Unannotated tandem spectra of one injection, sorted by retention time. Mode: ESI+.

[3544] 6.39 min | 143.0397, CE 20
peak_mz	RelativeIntensity
56.9430	41
72.9378	117
90.9483	60
97.0083	76
102.0135	53
113.9641	361
118.9677	125
119.9881	90
120.0239	999
131.9746	123
137.9984	50
143.0399	61

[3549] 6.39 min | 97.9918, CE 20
peak_mz	RelativeIntensity
56.9656	999

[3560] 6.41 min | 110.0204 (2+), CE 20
peak_mz	RelativeIntensity
77.9994	56
86.0070	59
87.0046	999
96.0098	153
98.5125	92
113.9640	222
131.9745	134

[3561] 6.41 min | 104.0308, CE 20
peak_mz	RelativeIntensity
56.9657	51
58.0659	596
58.9615	87
60.0451	88
60.0814	37
60.9585	252
62.9298	999
80.0165	67
81.0149	174
90.0200	109
97.0081	185

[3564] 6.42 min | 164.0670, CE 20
peak_mz	RelativeIntensity
82.0144	172
100.0248	999
105.0339	33
118.0352	472
123.0406	173
139.9812	41
141.0509	86

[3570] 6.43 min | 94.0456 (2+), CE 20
peak_mz	RelativeIntensity
62.0246	39
71.0298	999
80.0350	255
82.5377	112
100.0248	34

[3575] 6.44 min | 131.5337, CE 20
peak_mz	RelativeIntensity
50.9608	35
53.0444	40
71.9300	132
89.9404	258
90.9038	275
97.0080	232
99.0037	381
104.0091	55
107.9509	215
107.9543	39
113.1554	34
122.0195	999
125.9611	295

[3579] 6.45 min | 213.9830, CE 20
peak_mz	RelativeIntensity
57.0707	67
72.0815	31
95.0497	43
141.0005	664
158.0271	999

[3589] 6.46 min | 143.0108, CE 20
peak_mz	RelativeIntensity
56.9430	64
72.9377	95
90.9481	74
97.0082	72
102.0136	42
113.9640	423
118.9676	140
119.9878	67
120.0238	999
131.9744	202
137.9985	38

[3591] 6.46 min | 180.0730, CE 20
peak_mz	RelativeIntensity
56.9656	651
57.0707	233
97.9918	999
102.9486	50
116.0022	344
126.9723	34
128.9510	36
129.0258	53
137.0145	110
137.9642	71
140.9513	34
146.0197	101
146.9613	52
155.9335	61
155.9748	651
156.9749	58
157.0569	72
166.0623	68

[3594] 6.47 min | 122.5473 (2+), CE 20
peak_mz	RelativeIntensity
52.3760	35
56.3466	37
57.4460	42
59.3998	39
66.6618	40
74.8381	42
75.5723	33
82.0143	231
88.0237	46
94.0658	81
100.0248	999
113.0800	39
118.0350	373
201.2617	44
209.5432	37
220.4812	318

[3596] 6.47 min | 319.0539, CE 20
peak_mz	RelativeIntensity
53.0439	47
67.9185	43
73.0172	45
107.9489	44
192.1707	46
193.8432	47
213.9848	51
231.9947	356
237.0004	116
239.8524	45
250.0057	435
255.0110	999
273.0214	541
278.0265	65
296.0709	86

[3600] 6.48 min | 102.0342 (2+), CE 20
peak_mz	RelativeIntensity
56.9656	999
58.5054	105
59.0612	57
60.9584	64
67.5106	266
70.0133	143
76.5158	186
78.9977	49
79.0185	973
88.0237	733
90.5264	61
97.0081	73
97.0289	31

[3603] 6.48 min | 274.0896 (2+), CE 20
peak_mz	RelativeIntensity
55.4633	59
62.9813	52
219.0348	142
219.0484	246
226.9300	55
238.4496	103
242.0690	140
251.0735	999
251.5754	90
260.0789	273
260.5800	59
262.5807	54
383.5309	56
387.2911	49
425.8902	51
425.9253	48
425.9575	54
426.4515	53

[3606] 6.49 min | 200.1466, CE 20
peak_mz	RelativeIntensity
74.0971	29
76.9285	6
88.9690	11
100.0762	10
117.9549	29
125.0028	14
128.9509	65
135.9453	12
135.9651	30
141.0005	12
146.9613	43
153.9560	9
153.9755	15
158.0030	29
158.9614	82
176.0134	19
176.9721	42
200.1465	999

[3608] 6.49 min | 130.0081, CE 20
peak_mz	RelativeIntensity
78.9977	139
88.9532	63
97.0081	999
102.0136	32
120.0239	353
130.0083	68

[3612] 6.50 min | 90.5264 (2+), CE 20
peak_mz	RelativeIntensity
50.6707	42
55.1183	42
56.9107	44
56.9656	999
58.5053	65
67.5107	242
72.0815	118
76.1330	43
76.5158	249
79.0185	255
87.0047	247
88.0238	210
96.9164	42
113.9640	166
117.9524	41
120.9490	45
131.9746	102
162.7439	47

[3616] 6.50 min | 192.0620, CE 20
peak_mz	RelativeIntensity
50.0325	102
100.0245	96
105.9634	461
110.0091	232
128.0195	999
131.9296	133
146.0300	170
149.9401	200
149.9527	210
151.0353	118
167.9635	368
167.9768	445
168.9398	459
169.0084	88

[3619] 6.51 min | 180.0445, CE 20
peak_mz	RelativeIntensity
56.9656	679
57.0706	359
97.9918	999
102.9485	83
116.0021	361
128.9510	76
134.0127	64
137.0148	111
137.9229	53
137.9642	88
138.0311	41
139.0179	47
140.9514	52
146.0200	81
155.9747	903
156.9751	104
157.0571	77
166.0625	61

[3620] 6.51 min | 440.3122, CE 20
peak_mz	RelativeIntensity
158.8886	10
219.0387	81
225.9095	10
289.3153	10
324.2899	9
425.7924	10
425.8878	9
440.3119	999

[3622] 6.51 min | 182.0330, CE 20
peak_mz	RelativeIntensity
75.0267	101
93.0370	105
99.9803	93
111.9686	251
112.9671	103
116.9721	254
117.9907	576
121.0682	461
129.9790	127
136.0012	565
139.9633	181
139.9880	140
141.0063	211
149.0993	999
154.1047	121
157.9737	222
158.9722	109
159.0171	291

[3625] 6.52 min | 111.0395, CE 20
peak_mz	RelativeIntensity
77.9993	71
87.0046	999
88.0048	190
96.0098	209
97.0100	167

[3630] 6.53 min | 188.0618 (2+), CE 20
peak_mz	RelativeIntensity
57.0707	905
88.0221	62
137.0144	188
146.0197	216
149.0993	56
162.5431	97
163.9403	156
165.0458	611
174.0511	999
174.5529	85
176.5540	86
181.9510	147
213.9844	71
221.3783	112
231.9952	758
250.0057	810
255.0111	622
273.0214	383

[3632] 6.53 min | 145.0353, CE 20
peak_mz	RelativeIntensity
62.9298	65
103.9560	56
121.9663	999
122.0194	147

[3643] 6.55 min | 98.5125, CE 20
peak_mz	RelativeIntensity
56.9656	999
87.0046	34

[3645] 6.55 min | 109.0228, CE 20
peak_mz	RelativeIntensity
63.0004	138
63.0595	80
64.9034	71
67.0549	279
81.0704	166
85.0074	294
86.0070	999
95.0121	131
102.8763	65

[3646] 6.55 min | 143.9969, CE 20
peak_mz	RelativeIntensity
60.9584	34
84.9603	123
88.0763	54
95.0499	53
97.0080	74
119.9879	75
120.0239	999
137.9981	37

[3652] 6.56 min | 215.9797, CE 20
peak_mz	RelativeIntensity
57.0707	121
58.0740	42
72.0815	52
95.0497	55
96.0531	42
141.0005	502
142.0041	671
142.9964	360
151.9370	46
158.0271	690
159.0307	999
160.0229	572

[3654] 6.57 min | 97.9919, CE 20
peak_mz	RelativeIntensity
56.9655	999

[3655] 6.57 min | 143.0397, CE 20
peak_mz	RelativeIntensity
56.9430	45
72.9379	122
90.9481	55
97.0081	71
102.0134	49
113.9640	314
118.9676	105
119.9879	59
120.0239	999
131.9744	137
137.9983	55
143.0395	44

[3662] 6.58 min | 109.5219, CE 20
peak_mz	RelativeIntensity
67.0550	74
77.9994	47
81.0706	52
86.0070	285
87.0046	999
95.0122	56
96.0099	174

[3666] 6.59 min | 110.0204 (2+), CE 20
peak_mz	RelativeIntensity
77.9994	51
86.0070	80
86.5060	31
87.0046	999
96.0098	170
98.5125	88
113.9640	242
131.9744	150
220.4127	48

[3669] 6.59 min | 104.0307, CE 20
peak_mz	RelativeIntensity
56.9655	52
58.0659	625
58.9616	51
60.0452	54
60.0815	62
60.9585	309
61.0405	54
62.9298	999
80.0168	64
81.0150	302
89.0219	44
90.0201	217
97.0082	246
99.0042	51

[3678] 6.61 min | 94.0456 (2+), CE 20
peak_mz	RelativeIntensity
62.0245	35
71.0298	999
80.0350	312
82.5377	115
100.0249	42

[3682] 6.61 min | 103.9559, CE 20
peak_mz	RelativeIntensity
56.0065	49
58.0659	674
58.9616	78
60.0452	128
60.9585	243
60.9873	65
61.0404	52
62.9298	999
78.9977	54
80.0166	57
81.0149	192
89.0217	88
90.0202	203
97.0080	228

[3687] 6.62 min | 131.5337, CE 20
peak_mz	RelativeIntensity
53.9571	31
71.9299	103
72.9380	33
89.9405	180
90.9037	190
97.0081	257
98.0428	32
99.0037	386
107.9509	200
120.0239	40
121.0275	36
122.0195	999
125.9611	226
128.8342	33

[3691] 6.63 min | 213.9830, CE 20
peak_mz	RelativeIntensity
57.0706	63
95.0497	42
141.0005	669
158.0271	999

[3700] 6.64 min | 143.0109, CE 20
peak_mz	RelativeIntensity
56.9429	44
60.9584	31
72.9378	94
90.9482	70
97.0080	61
113.9640	369
118.9676	129
119.9879	66
120.0238	999
131.9744	195
137.9982	57

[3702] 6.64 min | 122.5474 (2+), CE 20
peak_mz	RelativeIntensity
68.1169	45
73.8456	42
79.4818	41
81.0705	54
82.0144	286
89.4373	41
98.5347	51
100.0248	999
101.9282	47
111.7981	44
118.0351	355
217.3262	628

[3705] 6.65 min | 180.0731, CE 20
peak_mz	RelativeIntensity
56.9656	723
57.0707	215
97.9918	999
102.9485	39
116.0023	414
128.9509	52
133.1011	36
134.0126	56
137.0145	57
137.9641	67
138.0309	39
146.0195	93
146.9614	45
155.9331	40
155.9747	586
156.9751	79
157.0569	52
166.0623	50

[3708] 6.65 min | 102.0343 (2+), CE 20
peak_mz	RelativeIntensity
56.9656	999
58.5053	92
59.0611	44
60.9584	61
60.9872	35
67.5106	300
70.0132	108
76.5158	145
78.9977	38
79.0185	933
88.0237	644
90.5264	64
97.0081	81
97.0289	73
99.5316	36

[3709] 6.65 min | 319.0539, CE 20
peak_mz	RelativeIntensity
58.9794	98
63.9475	85
117.8849	117
133.1437	99
173.9208	96
231.9949	391
250.0057	434
255.0108	999
273.0215	587
290.8764	113
296.0705	157

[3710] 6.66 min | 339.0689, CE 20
peak_mz	RelativeIntensity
80.9483	30
219.0347	201
288.0601	31
298.0416	151
316.0527	999
334.0631	433
339.0697	61

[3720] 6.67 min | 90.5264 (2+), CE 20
peak_mz	RelativeIntensity
56.9655	999
59.0630	62
66.0110	37
67.5105	195
70.0133	44
71.1188	41
72.0814	123
74.0838	42
76.5158	124
78.3877	45
79.0186	337
87.0048	137
88.0237	101
97.7680	47
113.9640	161
114.6110	40
115.2512	39
153.4539	42

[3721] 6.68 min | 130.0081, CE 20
peak_mz	RelativeIntensity
78.9977	157
88.9532	68
97.0081	999
120.0239	377
130.0084	64

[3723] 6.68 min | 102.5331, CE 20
peak_mz	RelativeIntensity
56.9656	999
60.9585	44
70.0133	149
78.9977	41
79.0185	862
88.0237	672
97.0081	88
97.0290	35

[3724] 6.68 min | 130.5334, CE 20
peak_mz	RelativeIntensity
78.9977	132
88.9532	65
97.0081	999
120.0239	367

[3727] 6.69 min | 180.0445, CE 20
peak_mz	RelativeIntensity
56.9656	701
57.0707	200
97.9918	999
102.9486	40
116.0022	401
128.9510	51
129.0260	45
134.0125	48
137.0148	69
137.9638	47
140.9514	35
146.0199	68
155.9334	50
155.9747	569
156.9751	51
166.0619	32

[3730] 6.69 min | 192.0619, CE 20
peak_mz	RelativeIntensity
51.9416	60
80.9484	77
95.0862	68
105.9634	275
110.0089	129
119.0495	70
128.0195	999
131.9300	70
133.0646	87
146.0298	254
147.0431	63
149.9407	123
149.9529	146
151.0351	128
167.9636	136
167.9770	322
168.9401	244

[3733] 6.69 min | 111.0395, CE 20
peak_mz	RelativeIntensity
77.9994	86
87.0046	999
88.0048	153
96.0098	195
97.0100	115

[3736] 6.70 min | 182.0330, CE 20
peak_mz	RelativeIntensity
56.9655	79
93.0372	140
107.0526	78
111.9688	209
112.9670	124
116.9723	140
117.9907	537
121.0683	374
136.0011	562
139.9633	112
139.9879	185
140.9615	108
141.0064	228
149.0993	999
154.1046	130
157.9739	174
158.9722	96
159.0173	197

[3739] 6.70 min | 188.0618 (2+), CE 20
peak_mz	RelativeIntensity
57.0707	999
128.9508	107
137.0146	346
146.0197	245
149.0993	92
162.5426	159
163.9403	241
165.0459	917
174.0511	904
176.5539	91
181.9509	208
213.9845	120
216.3578	311
216.3711	175
231.9950	948
250.0057	940
255.0111	716
273.0215	432

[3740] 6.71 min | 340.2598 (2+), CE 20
peak_mz	RelativeIntensity
114.0917	366
206.1782	42
215.9735	441
215.9866	226
274.8522	48
298.0420	155
301.6670	77
309.1902	41
316.0529	954
317.0565	174
331.2542	482
334.0631	310
335.0667	102
340.2596	999
425.5998	56
453.3425	78
566.4272	150
612.6824	41

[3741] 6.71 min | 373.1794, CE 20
peak_mz	RelativeIntensity
68.8989	42
177.1328	312
219.1154	272
219.1290	200
220.1698	136
248.1643	999
326.0309	154
338.0908	184
351.8803	59

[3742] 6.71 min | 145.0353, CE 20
peak_mz	RelativeIntensity
62.9298	60
103.9560	62
121.9664	999
122.0194	146

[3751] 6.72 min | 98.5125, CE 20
peak_mz	RelativeIntensity
56.9656	999

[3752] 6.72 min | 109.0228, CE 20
peak_mz	RelativeIntensity
56.9308	77
63.0004	170
67.0550	347
80.0270	93
81.0706	180
85.0074	323
86.0070	999
90.9633	98
94.0126	106
95.0123	262

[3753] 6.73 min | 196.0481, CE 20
peak_mz	RelativeIntensity
57.0707	237
58.0659	64
83.9304	44
89.0603	47
112.9672	47
113.9641	999
125.9646	87
126.9724	43
131.9510	45
131.9744	463
136.0477	56
145.0005	39
149.9617	60
154.9668	55
154.9903	74
172.9775	251
190.9883	49
191.0225	49

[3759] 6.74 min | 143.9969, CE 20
peak_mz	RelativeIntensity
60.0518	37
65.0460	40
71.0419	30
82.8840	34
84.9602	149
97.0081	61
101.9502	33
102.0135	34
119.9877	64
120.0239	999
137.9984	87

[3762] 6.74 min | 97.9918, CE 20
peak_mz	RelativeIntensity
56.9656	999

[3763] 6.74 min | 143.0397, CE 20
peak_mz	RelativeIntensity
56.9430	54
72.9378	125
78.9977	36
90.9483	48
97.0081	83
102.0136	51
113.9640	322
118.9677	137
119.9879	58
120.0239	999
131.9744	141
137.9984	53
143.0396	41

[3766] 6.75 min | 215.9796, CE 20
peak_mz	RelativeIntensity
57.0707	104
58.0741	40
72.0815	43
95.0496	55
96.0530	34
132.8897	37
141.0005	500
142.0042	647
142.9964	379
151.9373	85
158.0271	670
159.0307	999
160.0230	579

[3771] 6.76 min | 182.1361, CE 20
peak_mz	RelativeIntensity
93.0371	125
111.9687	144
112.9671	80
116.9724	100
117.9908	451
121.0682	381
129.9790	82
136.0011	473
139.9630	118
139.9879	132
140.0891	86
140.9619	117
141.0065	212
149.0994	999
154.1049	125
157.9736	141
159.0172	201
182.1361	679

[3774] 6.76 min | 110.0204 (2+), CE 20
peak_mz	RelativeIntensity
77.9995	89
86.0070	41
87.0046	999
96.0099	127
98.5126	80
113.9641	242
131.9745	99
220.4097	54

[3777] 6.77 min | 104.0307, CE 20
peak_mz	RelativeIntensity
56.9657	60
58.0659	642
58.9616	52
60.9584	275
62.9298	999
63.0005	86
64.0061	54
78.9977	58
80.0167	68
81.0149	279
89.0216	58
90.0201	162
97.0081	251

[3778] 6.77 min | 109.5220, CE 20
peak_mz	RelativeIntensity
67.0550	59
77.9994	66
81.0705	46
86.0070	254
87.0046	999
95.0121	42
96.0099	159

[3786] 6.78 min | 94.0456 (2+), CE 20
peak_mz	RelativeIntensity
62.0245	36
71.0298	999
80.0350	310
82.5377	145
100.0249	44

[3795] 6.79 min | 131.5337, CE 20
peak_mz	RelativeIntensity
58.0256	35
71.9301	88
72.9378	45
78.9978	35
89.9405	192
90.9038	293
97.0081	249
99.0038	395
107.9510	211
108.1031	30
122.0196	999
125.9613	253

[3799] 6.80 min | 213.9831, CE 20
peak_mz	RelativeIntensity
57.0707	59
95.0497	42
141.0005	645
158.0271	999

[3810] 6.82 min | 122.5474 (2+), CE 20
peak_mz	RelativeIntensity
58.8684	41
79.6279	52
82.0144	297
86.5134	43
94.0657	81
100.0248	999
118.0352	358
128.4496	42
140.0040	44
143.6959	43
153.9582	45
220.4740	176
220.4881	145
233.0203	49

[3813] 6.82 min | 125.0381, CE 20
peak_mz	RelativeIntensity
83.0153	139
84.0120	202
100.0248	121
101.0256	655
102.0224	999
118.0354	97
119.0321	64
119.0359	343
120.0329	538

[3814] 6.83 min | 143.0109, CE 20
peak_mz	RelativeIntensity
56.9430	73
72.9379	119
90.9483	72
97.0083	74
102.0135	64
113.9641	352
118.9676	146
119.9879	88
120.0239	999
131.9745	143
137.9983	55

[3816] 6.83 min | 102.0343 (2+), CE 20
peak_mz	RelativeIntensity
56.9656	999
58.5054	109
59.0611	41
60.9584	72
67.5106	284
70.0133	135
76.5158	195
79.0185	914
88.0237	731
90.5266	80
97.0081	56
97.0290	45
99.5317	37

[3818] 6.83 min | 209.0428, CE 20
peak_mz	RelativeIntensity
57.0706	189
84.9603	361
102.9708	38
125.9865	376
137.0146	49
143.9969	388
146.0198	35
156.0405	64
162.0076	40
165.0459	902
174.0511	999
183.0568	38
184.9693	83

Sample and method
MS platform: Thermo Q Exactive HF hybrid Orbitrap
Run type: pooled QC
Sample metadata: material: Phytoplankton
Data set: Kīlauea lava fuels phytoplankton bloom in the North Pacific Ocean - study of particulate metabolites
